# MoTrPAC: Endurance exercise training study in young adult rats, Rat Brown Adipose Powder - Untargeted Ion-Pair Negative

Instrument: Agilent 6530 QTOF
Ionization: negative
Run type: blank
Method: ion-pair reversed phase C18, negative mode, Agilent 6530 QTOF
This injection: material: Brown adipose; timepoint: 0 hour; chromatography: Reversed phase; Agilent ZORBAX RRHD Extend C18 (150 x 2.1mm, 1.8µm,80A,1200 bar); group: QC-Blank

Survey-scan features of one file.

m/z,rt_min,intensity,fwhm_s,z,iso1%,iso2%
400.979,2.08,5.2e3,63,-,-,-
234.976,2.10,1.6e4,95,-,-,-
474.968,2.10,1.3e4,58,-,-,-
720.975,2.10,6.2e3,33,-,-,-
592.938,2.10,5.2e3,43,-,-,-
614.921,2.10,4.8e3,36,1,28,-
796.961,2.10,3.9e3,35,1,40,-
632.956,2.12,5.3e3,32,-,-,-
476.965,2.13,5.9e3,77,-,-,-
576.939,2.13,5.0e3,52,-,-,-
143.991,2.17,4.2e3,24,-,-,-
453.194,2.20,4.0e3,6,-,-,-
130.944,2.22,7.2e3,47,-,-,-
216.854,2.30,1.2e4,101,-,-,-
382.117,2.37,5.1e3,9,-,-,-
99.926,2.37,4.2e3,72,-,-,-
116.929,2.38,3.2e4,73,-,-,-
376.099,2.38,1.5e4,11,-,-,-
458.103,2.38,1.2e4,11,1,12,-
218.111,2.38,8.7e3,9,-,-,-
394.072,2.38,7.1e3,9,-,-,-
552.062,2.38,6.9e3,9,1,37,61
634.064,2.38,6.7e3,11,1,31,42
535.197,2.38,6.3e3,7,-,-,-
470.059,2.38,4.7e3,8,-,-,-
452.086,2.38,4.7e3,11,-,-,-
616.091,2.38,4.5e3,11,-,-,-
471.166,2.38,4.5e3,7,-,-,-
553.168,2.38,4.0e3,7,-,-,-
294.097,2.40,1.5e4,9,-,-,-
476.075,2.40,8.0e3,10,1,18,44
453.193,2.40,7.7e3,7,-,-,-
136.108,2.40,6.5e3,6,-,-,-
371.190,2.40,6.3e3,7,-,-,-
534.089,2.40,5.7e3,10,-,-,-
558.078,2.40,5.4e3,10,1,30,46
312.070,2.40,4.3e3,9,-,-,-
540.106,2.42,7.6e3,21,1,16,-
300.115,2.42,3.9e3,8,-,-,-
232.869,2.58,4.6e3,44,-,-,-
422.998,2.62,6.6e3,34,-,-,-
129.061,3.02,4.7e3,9,-,-,-
305.023,3.03,4.9e3,13,-,-,-
980.017,4.40,1.9e5,4,1,22,4
1037.931,4.40,5.2e4,4,1,30,10
1051.947,4.40,1.2e4,4,-,-,-
1079.941,4.40,1.1e4,4,1,36,-
982.998,4.40,5.3e3,6,-,-,-
955.970,4.40,5.1e3,7,-,-,-
511.951,4.63,4.6e3,97,-,-,-
447.921,4.63,4.2e3,117,-,-,-
429.949,4.93,4.6e3,108,-,-,-
529.924,5.01,5.2e3,115,-,-,-
347.946,5.26,4.2e3,118,-,-,-
267.935,5.34,4.0e3,76,-,-,-
249.978,5.43,4.7e3,116,-,-,-
365.919,5.53,5.3e3,116,-,-,-
362.291,5.56,4.3e3,6,-,-,-
291.989,5.78,9.0e3,97,-,-,-
158.939,5.84,1.9e4,107,-,-,-
102.976,5.84,4.4e3,27,-,-,-
130.945,5.86,3.2e4,6,-,-,-
310.203,5.86,2.5e4,5,1,21,4
132.925,5.86,1.1e4,6,-,-,-
236.973,5.86,6.8e3,5,-,-,-
119.036,5.86,5.2e3,4,-,-,-
454.064,5.86,4.4e3,5,1,41,-
131.945,5.88,4.4e3,6,-,-,-
343.996,5.94,5.8e3,6,-,-,-
346.297,5.96,4.2e4,5,1,20,4
59.015,5.96,3.0e4,7,-,-,-
322.253,5.96,8.4e3,4,-,-,-
131.929,5.96,6.0e3,5,-,-,-
116.930,5.98,7.3e4,6,1,12,7
368.154,5.98,1.3e4,4,1,31,-
462.127,5.98,1.0e4,4,1,43,-
476.142,5.98,9.4e3,4,-,-,-
99.927,5.98,8.4e3,6,-,-,-
100.934,5.98,7.7e3,6,-,-,-
115.922,5.98,5.8e3,6,-,-,-
477.144,5.98,5.1e3,4,1,42,-
332.282,5.98,4.5e3,5,-,-,-
114.935,5.98,4.2e3,5,-,-,-
408.982,6.03,4.3e3,7,-,-,-
216.854,6.03,3.9e3,9,1,24,-
176.989,6.06,5.6e3,10,-,-,-
440.969,6.08,6.2e3,10,-,-,-
522.972,6.08,4.3e3,7,1,30,-
134.895,6.13,8.4e3,7,-,-,-
955.972,6.14,5.6e3,7,-,-,-
416.980,6.23,9.9e3,21,-,-,-
434.951,6.24,6.3e3,13,-,-,-
392.965,6.24,4.8e3,21,-,-,-
540.972,6.26,6.8e3,11,-,-,-
505.001,6.28,1.7e4,12,-,-,-
498.984,6.28,1.3e4,21,1,24,-
516.955,6.28,7.9e3,12,1,24,61
334.977,6.28,5.6e3,13,-,-,-
422.998,6.29,2.4e4,13,1,12,-
387.027,6.29,8.2e3,13,-,-,-
